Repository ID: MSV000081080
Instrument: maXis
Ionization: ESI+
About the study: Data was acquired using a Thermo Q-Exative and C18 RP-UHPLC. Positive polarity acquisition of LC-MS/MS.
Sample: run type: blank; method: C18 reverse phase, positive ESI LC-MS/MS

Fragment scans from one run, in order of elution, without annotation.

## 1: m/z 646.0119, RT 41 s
peak_mz: [644.009, 494.782, 524.771, 536.784, 470.811, 322.215, 560.949, 574.758, 625.001, 472.884, 331.216, 512.209, 567.783, 430.370, 526.790, 526.046, 646.017, 175.036, 295.235, 507.191, 412.871, 436.865]
ab: [999, 113, 98, 98, 97, 95, 93, 91, 90, 88, 87, 85, 85, 84, 84, 82, 82, 81, 81, 81, 79, 79]

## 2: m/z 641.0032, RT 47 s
peak_mz: [602.026, 297.988, 506.091, 137.129, 622.044, 496.942, 395.957, 432.827, 552.941, 494.313, 451.319, 603.028, 477.999, 187.028, 502.305, 451.824, 525.796, 542.996, 380.823, 549.440, 373.968, 489.762]
ab: [999, 281, 281, 278, 274, 266, 262, 259, 259, 255, 251, 251, 247, 243, 243, 235, 235, 231, 228, 228, 224, 224]

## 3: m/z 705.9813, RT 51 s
peak_mz: [644.010, 705.976, 645.007, 602.021, 622.021, 685.970, 530.309, 450.659, 515.463, 514.258, 624.981, 387.932, 431.976, 579.434, 529.796, 582.249, 679.004, 428.897, 342.884, 566.779, 486.841, 504.928]
ab: [999, 327, 286, 187, 124, 124, 89, 87, 87, 84, 77, 72, 68, 68, 66, 66, 66, 65, 64, 64, 63, 63]

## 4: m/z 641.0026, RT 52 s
peak_mz: [602.022, 603.031, 637.978, 582.022, 455.987, 476.318, 622.060, 309.983, 524.780, 536.802, 518.008, 574.749, 481.112, 581.891, 562.047, 489.302, 328.999, 496.291, 600.987, 504.308, 606.820, 341.233]
ab: [999, 802, 770, 745, 729, 655, 598, 581, 573, 573, 565, 557, 532, 532, 524, 516, 508, 508, 508, 500, 500, 491]

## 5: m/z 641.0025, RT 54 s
peak_mz: [602.019, 582.023, 562.008, 427.336, 496.300, 603.024, 534.869, 561.755, 457.305, 397.751, 530.781, 515.440, 342.881, 580.003, 433.766, 152.971, 447.869, 483.806, 568.233, 169.013, 446.869, 412.891]
ab: [999, 711, 346, 315, 307, 284, 280, 280, 272, 264, 264, 253, 249, 249, 245, 233, 229, 225, 225, 222, 222, 218]

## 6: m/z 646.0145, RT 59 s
peak_mz: [644.009, 359.431, 604.032, 467.861, 432.455, 366.875, 445.365, 538.738, 556.785, 505.384, 533.440, 559.260, 605.783, 476.809, 515.278, 348.911, 364.837, 446.528, 149.084, 525.627, 408.725, 601.392]
ab: [999, 99, 97, 94, 93, 90, 88, 88, 85, 84, 84, 81, 77, 76, 76, 75, 72, 71, 70, 68, 67, 67]

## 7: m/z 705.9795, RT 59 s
peak_mz: [644.009, 645.015, 705.980, 602.019, 644.082, 646.023, 622.035, 523.464, 528.525, 556.720, 86.094, 110.072, 685.973, 453.880, 602.093, 361.945, 623.714, 149.130, 643.509, 568.887, 595.231, 84.957]
ab: [999, 284, 200, 153, 148, 140, 136, 131, 112, 98, 96, 88, 88, 85, 85, 82, 80, 79, 79, 78, 78, 76]

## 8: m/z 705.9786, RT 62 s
peak_mz: [644.011, 705.980, 645.010, 582.019, 602.022, 685.979, 492.811, 665.956, 506.941, 703.967, 449.794, 576.122, 86.908, 508.970, 543.747, 534.800, 513.362, 552.287, 577.770, 84.912, 354.364, 600.734]
ab: [999, 267, 207, 95, 91, 77, 64, 62, 60, 60, 57, 55, 53, 53, 52, 51, 50, 50, 50, 49, 49, 49]

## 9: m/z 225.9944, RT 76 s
peak_mz: [174.983, 184.970, 138.962, 156.971, 175.983, 120.949, 134.938, 83.053, 116.976, 131.025, 180.934, 218.947, 161.938, 158.977, 90.983, 213.004, 122.968, 116.008, 77.017, 104.966, 140.983, 130.026]
ab: [999, 434, 403, 343, 234, 215, 177, 162, 152, 145, 140, 140, 138, 131, 124, 114, 112, 110, 109, 109, 109, 105]

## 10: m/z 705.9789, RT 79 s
peak_mz: [644.013, 705.980, 645.002, 602.013, 622.049, 161.910, 603.023, 513.123, 474.559, 590.956, 480.785, 640.762, 685.978, 293.932, 495.932, 601.919, 456.774, 485.036, 646.009, 289.917, 637.392, 473.858]
ab: [999, 242, 158, 100, 97, 92, 87, 81, 76, 74, 71, 69, 68, 66, 66, 66, 65, 65, 65, 63, 62, 61]

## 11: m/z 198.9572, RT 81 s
peak_mz: [156.968, 174.978, 176.978, 120.954, 138.962, 152.949, 158.971, 194.989, 175.972, 140.958, 186.935, 121.953, 139.961, 157.958, 134.942, 192.984, 84.959, 122.952, 116.851, 114.957, 99.986, 130.067]
ab: [999, 891, 707, 543, 384, 363, 351, 267, 225, 224, 203, 199, 199, 194, 192, 155, 140, 138, 131, 124, 120, 119]

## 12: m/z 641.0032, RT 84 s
peak_mz: [602.021, 474.247, 622.018, 403.318, 453.881, 582.018, 383.848, 454.351, 411.935, 428.372, 488.813, 517.980, 308.941, 332.952, 344.916, 368.888, 457.986, 530.868, 534.746, 392.973, 143.082, 477.808]
ab: [999, 482, 462, 383, 383, 368, 343, 323, 308, 308, 308, 303, 298, 293, 293, 293, 293, 293, 293, 288, 283, 283]

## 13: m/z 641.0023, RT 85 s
peak_mz: [602.025, 406.374, 616.818, 462.814, 392.346, 420.509, 456.833, 367.984, 432.964, 441.928, 442.831, 457.747, 539.995, 609.758, 555.806, 578.737, 419.842, 534.580, 277.128, 541.779, 269.998, 277.088]
ab: [999, 235, 225, 222, 218, 218, 218, 215, 215, 205, 205, 205, 205, 201, 198, 198, 191, 191, 188, 188, 184, 181]

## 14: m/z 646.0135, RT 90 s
peak_mz: [644.009, 217.994, 356.884, 227.815, 382.859, 484.348, 453.271, 460.836, 500.036, 554.527, 585.229, 152.043, 357.214, 532.793, 323.223, 471.869, 116.989, 295.194, 518.288, 565.710, 472.849, 534.837]
ab: [999, 96, 91, 88, 87, 84, 82, 79, 77, 73, 72, 69, 68, 68, 67, 67, 66, 63, 61, 61, 60, 60]

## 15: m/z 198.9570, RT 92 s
peak_mz: [138.962, 174.981, 176.979, 156.967, 158.970, 140.959, 120.953, 106.990, 122.949, 116.930, 170.966, 194.991, 134.940, 192.985, 84.963, 89.935, 141.054, 161.900, 116.976, 117.032, 168.972, 141.960]
ab: [999, 851, 393, 338, 271, 256, 248, 178, 167, 156, 150, 148, 142, 138, 96, 93, 93, 92, 91, 90, 87, 85]

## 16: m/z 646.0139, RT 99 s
peak_mz: [644.008, 442.785, 219.029, 390.784, 424.304, 644.138, 364.936, 477.990, 480.781, 646.012, 643.712, 538.752, 643.111, 553.097, 603.002, 337.867, 541.016, 240.928, 456.842, 622.013, 482.770, 596.279]
ab: [999, 118, 87, 86, 80, 75, 71, 70, 70, 70, 69, 68, 68, 67, 67, 65, 65, 63, 63, 63, 62, 62]

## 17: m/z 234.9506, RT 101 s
peak_mz: [234.949, 216.936, 198.928, 84.022, 174.894, 168.984, 164.962, 188.131, 193.948, 168.928, 201.921, 160.915, 207.089, 159.930, 178.915, 221.922, 226.898, 152.949, 180.916, 203.089, 208.924, 97.994]
ab: [999, 237, 203, 122, 117, 106, 100, 93, 93, 89, 87, 85, 85, 83, 80, 80, 80, 79, 79, 79, 77, 75]

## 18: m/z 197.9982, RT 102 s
peak_mz: [156.973, 174.978, 120.951, 138.961, 176.979, 170.958, 175.980, 134.943, 158.967, 139.951, 122.947, 140.958, 157.969, 161.957, 168.925, 163.972, 132.850, 149.052, 177.977, 71.931, 62.990, 106.994]
ab: [999, 739, 628, 503, 405, 221, 215, 194, 193, 175, 163, 134, 126, 118, 118, 115, 107, 104, 104, 100, 97, 97]

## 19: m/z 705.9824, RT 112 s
peak_mz: [644.009, 705.984, 645.011, 602.021, 476.818, 574.730, 434.823, 603.021, 148.963, 431.843, 644.105, 556.331, 492.723, 623.094, 657.984, 597.216, 566.259, 686.965, 577.048, 698.690, 505.080, 517.989]
ab: [999, 301, 264, 200, 134, 111, 109, 109, 106, 103, 103, 101, 100, 100, 98, 95, 94, 94, 92, 92, 91, 91]

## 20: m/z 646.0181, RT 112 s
peak_mz: [644.009, 488.786, 542.436, 484.817, 646.017, 386.895, 465.482, 163.045, 236.282, 480.179, 616.378, 359.698, 443.815, 643.857, 548.793, 480.798, 403.685, 379.041, 136.056, 584.253, 497.820, 625.055]
ab: [999, 139, 120, 108, 108, 105, 87, 86, 86, 86, 85, 83, 83, 83, 82, 81, 78, 77, 75, 74, 71, 70]

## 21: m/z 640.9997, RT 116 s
peak_mz: [602.020, 425.492, 617.968, 541.996, 203.010, 582.764, 588.764, 585.763, 619.738, 527.424, 489.305, 421.822, 455.988, 416.961, 518.007, 466.297, 472.802, 525.034, 481.831, 514.339, 538.766, 632.807]
ab: [999, 317, 317, 313, 291, 291, 291, 282, 282, 278, 274, 269, 269, 265, 261, 256, 256, 256, 252, 252, 248, 248]

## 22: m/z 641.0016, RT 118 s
peak_mz: [602.023, 518.016, 370.871, 475.265, 603.047, 591.077, 446.864, 622.057, 582.012, 322.929, 393.970, 310.992, 638.727, 561.326, 384.806, 402.862, 416.807, 499.795, 270.002, 351.325, 498.463, 522.996]
ab: [999, 333, 215, 204, 204, 188, 185, 180, 177, 175, 172, 169, 169, 158, 153, 153, 153, 153, 150, 150, 145, 145]

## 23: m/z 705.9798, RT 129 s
peak_mz: [644.012, 705.979, 602.019, 645.014, 685.973, 498.761, 84.915, 566.808, 492.824, 570.672, 592.242, 603.039, 622.015, 556.861, 531.106, 594.751, 535.849, 646.023, 566.737, 612.721, 84.961, 169.052]
ab: [999, 270, 186, 172, 127, 115, 105, 98, 97, 92, 89, 88, 88, 86, 83, 83, 82, 81, 80, 77, 76, 76]

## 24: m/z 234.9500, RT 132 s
peak_mz: [234.948, 216.937, 198.930, 199.929, 218.935, 168.974, 215.078, 203.942, 122.970, 152.949, 129.042, 179.118, 170.960, 196.928, 96.934, 150.915, 180.062, 217.942, 174.978, 145.096, 154.957, 200.950]
ab: [999, 298, 293, 171, 156, 147, 147, 137, 126, 126, 119, 114, 111, 111, 108, 108, 108, 106, 102, 100, 100, 98]

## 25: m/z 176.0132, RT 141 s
peak_mz: [156.966, 158.968, 138.954, 122.950, 168.928, 107.085, 139.963, 172.962, 105.084, 120.952, 116.929, 117.933, 79.986, 136.974, 135.977, 172.999, 134.945, 167.961, 154.979, 135.942, 162.047, 158.058]
ab: [999, 640, 553, 495, 369, 339, 306, 306, 301, 296, 291, 291, 286, 286, 271, 271, 267, 262, 257, 243, 243, 223]

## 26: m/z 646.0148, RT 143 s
peak_mz: [644.007, 646.022, 422.889, 459.514, 604.815, 415.185, 595.435, 381.806, 535.753, 431.261, 498.765, 127.040, 240.965, 298.926, 623.104, 558.795, 152.087, 446.272, 490.053, 516.823, 521.751, 531.684]
ab: [999, 128, 123, 118, 107, 106, 102, 101, 101, 96, 95, 90, 88, 87, 87, 85, 84, 84, 82, 82, 82, 80]

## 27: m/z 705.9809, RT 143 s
peak_mz: [644.007, 705.976, 602.018, 645.014, 536.098, 571.765, 560.799, 466.770, 395.384, 541.293, 549.050, 590.976, 564.794, 583.903, 331.937, 626.767, 529.939, 622.025, 508.070, 540.540, 632.708, 528.864]
ab: [999, 395, 288, 287, 98, 93, 92, 90, 89, 84, 80, 80, 79, 77, 76, 76, 75, 75, 74, 74, 74, 72]

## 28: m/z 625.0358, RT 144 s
peak_mz: [622.028, 623.031, 540.005, 477.989, 558.014, 541.009, 455.986, 475.992, 393.969, 331.952, 415.973]
ab: [999, 361, 176, 70, 60, 47, 42, 40, 39, 37, 35]

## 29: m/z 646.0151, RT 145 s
peak_mz: [644.011, 622.032, 471.032, 502.266, 497.798, 417.916, 492.918, 470.204, 359.250, 394.997, 463.871, 529.810, 426.793, 513.267, 624.981, 459.390, 553.769, 628.250, 422.909, 427.883, 515.756, 455.046]
ab: [999, 127, 109, 98, 95, 89, 89, 84, 82, 82, 81, 78, 77, 77, 77, 76, 76, 76, 72, 72, 71, 70]

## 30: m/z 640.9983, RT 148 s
peak_mz: [602.021, 455.981, 411.406, 564.793, 146.809, 255.030, 359.404, 489.010, 478.495, 560.705, 114.057, 482.810, 467.758, 223.979, 603.014, 351.291, 439.962, 477.777, 498.303, 529.165, 389.853, 428.845]
ab: [999, 505, 471, 404, 387, 376, 376, 376, 359, 359, 354, 354, 348, 342, 342, 337, 337, 337, 337, 337, 331, 331]

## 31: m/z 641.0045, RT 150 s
peak_mz: [602.025, 446.865, 387.952, 458.986, 603.018, 633.683, 404.788, 438.835, 546.407, 453.987, 259.119, 378.960, 417.826, 473.858, 201.010, 290.940, 498.002, 472.331, 161.059, 267.002, 501.971, 523.833]
ab: [999, 322, 297, 283, 283, 279, 258, 247, 247, 236, 233, 233, 233, 229, 226, 222, 222, 218, 208, 208, 208, 208]

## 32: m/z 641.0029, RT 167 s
peak_mz: [602.023, 622.032, 471.131, 511.818, 147.112, 428.845, 432.397, 446.853, 507.774, 258.249, 336.903, 496.774, 603.023, 475.781, 484.777, 393.962, 458.815, 509.271, 310.025, 447.857, 461.732, 313.205]
ab: [999, 348, 340, 296, 292, 292, 285, 266, 259, 252, 248, 240, 240, 233, 233, 229, 229, 222, 218, 215, 215, 211]

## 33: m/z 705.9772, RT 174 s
peak_mz: [644.008, 705.986, 622.020, 644.999, 531.752, 602.015, 645.037, 617.953, 646.024, 352.858, 644.125, 605.269, 84.912, 539.763, 440.804, 580.784, 630.604, 70.940, 84.959, 582.012, 568.745, 583.753]
ab: [999, 152, 129, 128, 94, 91, 88, 84, 83, 81, 81, 73, 69, 69, 68, 68, 65, 63, 63, 63, 61, 61]

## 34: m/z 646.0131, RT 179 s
peak_mz: [644.006, 384.822, 426.194, 568.791, 633.353, 480.205, 569.836, 457.101, 158.015, 419.327, 329.179, 598.952, 646.016, 491.810, 415.829, 443.249, 512.317, 567.783, 577.110, 440.817, 392.811, 465.804]
ab: [999, 125, 117, 112, 108, 107, 105, 100, 98, 97, 95, 95, 95, 93, 92, 92, 92, 87, 87, 85, 82, 80]

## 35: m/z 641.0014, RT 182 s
peak_mz: [602.021, 582.010, 455.987, 579.731, 566.922, 426.850, 368.843, 506.167, 543.557, 298.002, 403.385, 520.009, 109.100, 500.952, 614.928, 611.669, 205.120, 475.356, 614.228, 465.791, 159.092, 511.445]
ab: [999, 542, 359, 285, 273, 269, 265, 261, 261, 258, 254, 254, 250, 250, 250, 246, 242, 242, 242, 238, 234, 234]

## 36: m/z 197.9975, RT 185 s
peak_mz: [174.974, 156.965, 176.979, 158.970, 138.954, 122.948, 140.957, 152.962, 192.984, 170.959, 159.978, 78.985, 107.091, 181.015, 134.941, 128.059, 186.935, 194.937, 157.955, 107.013, 175.969, 102.947]
ab: [999, 438, 387, 335, 252, 165, 141, 121, 112, 95, 92, 91, 83, 78, 72, 66, 65, 63, 61, 58, 57, 56]

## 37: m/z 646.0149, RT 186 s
peak_mz: [644.007, 622.029, 464.891, 503.804, 270.185, 425.878, 471.282, 528.749, 354.780, 240.919, 585.234, 477.999, 640.930, 131.002, 469.910, 495.888, 400.874, 464.942, 498.792, 599.750, 250.145, 526.813]
ab: [999, 181, 167, 131, 120, 118, 118, 117, 113, 110, 107, 99, 99, 97, 97, 97, 89, 87, 87, 87, 86, 86]

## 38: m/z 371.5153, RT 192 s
peak_mz: [307.998, 329.961, 355.951, 336.879, 100.970, 247.936, 314.952, 251.924, 245.935, 269.934, 311.942, 285.952, 331.955, 287.954, 229.927, 289.951, 243.942, 248.861, 313.945, 190.118, 267.980]
ab: [999, 972, 913, 906, 873, 813, 753, 739, 719, 699, 699, 653, 653, 633, 619, 619, 586, 586, 579, 533, 533]

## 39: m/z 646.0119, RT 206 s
peak_mz: [644.006, 531.794, 553.404, 506.758, 479.796, 369.828, 417.839, 486.749, 81.031, 270.980, 396.417, 594.000, 561.232, 442.426, 527.119, 490.798, 604.761, 446.861, 452.400, 505.805, 331.818, 366.730]
ab: [999, 178, 151, 145, 140, 138, 138, 138, 136, 136, 132, 130, 128, 124, 121, 115, 115, 113, 111, 111, 109, 109]

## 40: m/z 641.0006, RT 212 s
peak_mz: [602.016, 193.945, 453.783, 534.419, 474.316, 478.925, 530.282, 390.835, 515.774, 435.354, 465.504, 577.746, 517.356, 421.794, 542.814, 582.016, 304.880, 349.884, 594.998, 445.336, 489.292, 556.889]
ab: [999, 580, 567, 533, 520, 520, 500, 486, 486, 479, 452, 446, 439, 432, 432, 432, 425, 425, 419, 412, 412, 412]

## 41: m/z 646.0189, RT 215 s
peak_mz: [644.005, 534.612, 415.461, 489.793, 335.390, 457.926, 354.810, 329.876, 346.842, 437.197, 575.736, 262.094, 308.913, 375.188, 418.835, 444.825, 526.197, 534.801, 602.020, 463.259, 463.888, 510.291]
ab: [999, 106, 102, 97, 96, 96, 94, 93, 93, 91, 91, 88, 88, 88, 88, 88, 88, 87, 87, 85, 85, 85]

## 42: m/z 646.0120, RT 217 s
peak_mz: [644.008, 417.351, 405.869, 501.117, 549.748, 487.851, 438.833, 496.938, 584.873, 418.985, 503.277, 554.766, 257.164, 388.834, 417.834, 461.737, 483.421, 491.797, 519.121, 418.835, 481.156, 488.501]
ab: [999, 159, 145, 145, 134, 132, 124, 123, 117, 115, 113, 113, 110, 108, 108, 106, 104, 104, 104, 102, 102, 102]

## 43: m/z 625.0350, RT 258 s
peak_mz: [622.028, 623.031, 540.005, 477.988, 393.969, 541.007, 558.017, 455.984, 413.977, 289.942]
ab: [999, 405, 166, 78, 59, 53, 47, 37, 32, 31]

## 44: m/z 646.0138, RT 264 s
peak_mz: [644.008, 484.804, 622.030, 182.159, 414.290, 394.835, 448.964, 461.771, 489.314, 294.252, 375.373, 460.183, 421.218, 473.135, 417.838, 174.080, 518.338, 468.825, 509.850, 565.758, 487.710, 438.837]
ab: [999, 122, 119, 103, 93, 87, 86, 86, 85, 83, 83, 83, 82, 82, 81, 80, 79, 76, 75, 75, 74, 69]

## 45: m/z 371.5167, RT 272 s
peak_mz: [247.933, 355.951, 297.992, 313.943, 320.907, 246.924, 265.290, 309.951, 269.937, 243.937, 299.999, 306.897, 307.301, 120.979, 260.003, 100.971, 247.967, 232.933, 335.868]
ab: [999, 886, 799, 719, 719, 713, 699, 679, 659, 633, 559, 546, 533, 519, 513, 493, 486, 473, 473]

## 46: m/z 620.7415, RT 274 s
peak_mz: [540.004, 558.016, 475.991, 477.987, 455.988, 393.969, 415.971, 541.005, 331.955, 413.977, 125.991, 351.960, 289.943, 457.982, 274.930, 559.020, 395.965, 333.949, 287.948, 291.938, 204.974, 349.965]
ab: [999, 365, 344, 332, 262, 226, 155, 126, 125, 108, 106, 106, 95, 72, 72, 68, 63, 62, 58, 58, 56, 55]

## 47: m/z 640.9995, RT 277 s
peak_mz: [602.024, 110.071, 525.914, 443.886, 476.835, 483.859, 499.303, 399.844, 521.774, 527.737, 570.221, 536.802, 396.852, 552.787, 433.791, 416.198, 429.834, 173.129, 530.145, 562.740, 573.777, 500.779]
ab: [999, 497, 400, 395, 342, 320, 311, 306, 298, 298, 298, 293, 289, 289, 284, 280, 280, 275, 275, 275, 275, 271]

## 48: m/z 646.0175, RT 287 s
peak_mz: [644.010, 479.047, 580.730, 130.050, 90.975, 483.268, 463.798, 490.784, 175.060, 536.277, 459.974, 114.094, 535.472, 642.386, 372.348, 644.130, 519.279, 463.751, 471.860, 378.267, 404.344, 438.787]
ab: [999, 136, 129, 127, 122, 122, 119, 119, 117, 114, 112, 110, 109, 109, 105, 105, 104, 102, 100, 99, 99, 99]

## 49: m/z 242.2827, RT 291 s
peak_mz: [142.158, 242.281, 184.207, 100.114, 186.221, 187.225, 185.210, 101.116, 143.161, 175.958, 129.155, 84.957, 132.163, 199.926, 91.053, 183.080, 187.907, 153.074, 197.064, 128.138, 152.986, 170.960]
ab: [999, 504, 243, 241, 211, 186, 165, 138, 128, 104, 98, 94, 94, 94, 92, 92, 92, 91, 91, 88, 88, 87]

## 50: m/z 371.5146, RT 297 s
peak_mz: [247.931, 297.986, 355.953, 290.929, 307.002, 268.913, 244.925, 353.952, 250.929, 207.016, 297.861, 325.902, 311.945, 356.944, 204.972, 342.877, 125.009, 310.014, 299.307, 276.989, 189.005, 222.109]
ab: [999, 849, 797, 787, 606, 595, 507, 481, 476, 466, 466, 466, 445, 424, 414, 409, 404, 404, 393, 388, 383, 383]

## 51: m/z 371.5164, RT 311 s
peak_mz: [247.932, 287.947, 248.952, 229.926, 311.949, 289.943, 194.904, 255.991, 291.012, 307.950, 355.954, 283.003, 347.969, 351.963, 269.937, 291.894, 327.998, 99.998, 104.003, 112.994, 120.980, 149.082]
ab: [999, 939, 794, 783, 545, 524, 464, 459, 437, 421, 410, 405, 389, 389, 383, 383, 383, 378, 378, 378, 373, 373]

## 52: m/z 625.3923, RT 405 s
peak_mz: [622.028, 623.032, 540.004, 558.014, 477.988, 455.988, 393.968, 475.991, 541.008]
ab: [999, 403, 177, 72, 56, 47, 46, 40, 40]

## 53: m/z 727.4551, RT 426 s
peak_mz: [727.458, 477.200, 261.136, 671.896, 526.754, 596.697, 696.895, 438.812, 615.708, 686.730, 375.123, 465.847, 569.125, 121.066, 419.840, 335.252, 687.444, 485.802, 582.218, 550.234, 703.017, 148.934]
ab: [999, 63, 53, 53, 51, 51, 51, 49, 47, 45, 43, 43, 43, 42, 42, 42, 42, 41, 41, 40, 40, 39]

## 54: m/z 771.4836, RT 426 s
peak_mz: [771.484, 696.029, 639.346, 539.288, 336.232, 510.421, 587.020, 491.136, 508.877, 552.404, 455.831, 503.791, 529.715, 741.361, 580.751, 373.235, 578.267, 733.700, 541.067, 362.922, 576.395, 588.365]
ab: [999, 107, 104, 97, 94, 94, 88, 87, 87, 87, 86, 84, 84, 83, 81, 80, 80, 80, 78, 77, 77, 77]

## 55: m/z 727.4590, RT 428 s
peak_mz: [727.456, 637.342, 667.112, 338.862, 341.215, 469.885, 476.870, 174.099, 350.398, 446.336, 572.678, 355.852, 239.963, 422.962, 635.747, 349.242, 388.822, 628.266, 656.648, 691.228, 423.134, 476.944]
ab: [999, 133, 131, 129, 127, 127, 120, 116, 114, 114, 114, 105, 103, 103, 101, 100, 100, 98, 98, 98, 96, 96]

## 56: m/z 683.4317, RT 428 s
peak_mz: [683.431, 503.501, 512.372, 409.208, 428.376, 454.957, 621.250, 344.233, 681.214, 464.235, 410.009, 227.141, 350.901, 612.756, 658.692, 490.797, 457.926, 486.420, 590.783, 301.178, 564.529, 564.747]
ab: [999, 58, 57, 55, 54, 53, 53, 52, 52, 51, 49, 47, 47, 44, 44, 43, 42, 42, 42, 41, 41, 41]

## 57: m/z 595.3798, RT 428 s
peak_mz: [595.380, 315.189, 175.031, 171.067, 220.004, 139.078, 340.841, 386.153, 528.416, 98.973, 292.900, 331.170, 381.344, 317.207, 369.060, 429.340, 398.291, 439.329, 301.167, 399.387, 412.351, 228.200]
ab: [999, 55, 51, 49, 49, 48, 45, 45, 45, 44, 44, 44, 44, 43, 43, 43, 42, 42, 42, 42, 42, 41]

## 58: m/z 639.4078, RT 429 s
peak_mz: [639.404, 357.224, 359.872, 369.370, 357.914, 300.798, 390.848, 463.867, 456.821, 424.149, 407.292, 419.824, 440.279, 477.808, 381.127, 456.910, 538.273, 562.778, 588.890, 533.542, 226.943, 326.239]
ab: [999, 98, 64, 64, 63, 62, 61, 60, 59, 58, 57, 57, 57, 57, 56, 56, 56, 56, 55, 52, 50, 50]

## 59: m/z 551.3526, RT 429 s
peak_mz: [551.354, 274.888, 345.245, 465.236, 448.809, 426.229, 544.235, 476.471, 537.061, 387.796, 339.226, 360.872, 409.353, 437.418, 414.837, 356.926, 131.007, 277.214, 155.066, 331.171, 337.203, 440.984]
ab: [999, 69, 63, 61, 59, 58, 56, 54, 54, 53, 50, 50, 48, 48, 47, 46, 46, 46, 44, 44, 44, 44]

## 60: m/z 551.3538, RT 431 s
peak_mz: [551.355, 187.167, 375.192, 158.916, 345.238, 310.887, 128.958, 155.071, 317.105, 188.063, 465.239, 301.136, 315.828, 345.278, 203.107, 304.374, 357.217, 531.194, 131.953, 313.195, 375.859, 205.024]
ab: [999, 140, 139, 132, 130, 129, 125, 121, 117, 116, 111, 107, 106, 106, 102, 102, 101, 101, 99, 99, 99, 94]

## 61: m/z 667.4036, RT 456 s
peak_mz: [667.403, 622.030, 271.160, 533.781, 543.271, 398.386, 469.415, 522.883, 301.140, 338.917, 665.280, 358.204, 533.836, 597.757, 555.863, 321.235, 356.182, 98.983, 337.108, 536.748, 290.093, 401.304]
ab: [999, 130, 104, 97, 95, 92, 92, 89, 85, 80, 79, 77, 77, 76, 74, 72, 72, 70, 70, 70, 69, 69]

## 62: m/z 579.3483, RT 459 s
peak_mz: [579.349, 576.400, 329.873, 242.913, 258.007, 297.230, 444.913, 325.278, 112.050, 401.842, 384.222, 509.079, 290.883, 270.915, 311.203, 218.941, 301.140, 139.073, 300.912, 545.827, 246.090, 459.821]
ab: [999, 115, 102, 101, 100, 98, 97, 94, 93, 90, 89, 89, 86, 83, 82, 77, 77, 76, 76, 76, 75, 75]

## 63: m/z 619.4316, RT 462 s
peak_mz: [540.005, 477.991, 558.016, 475.992, 413.978, 393.970, 455.988, 415.972, 331.953, 478.985, 541.006, 329.960, 457.983, 291.941, 288.928, 351.960, 619.439, 290.932, 559.015, 292.926, 186.959, 391.974]
ab: [999, 427, 425, 289, 282, 268, 190, 165, 163, 135, 126, 120, 110, 106, 103, 101, 96, 91, 90, 85, 80, 74]
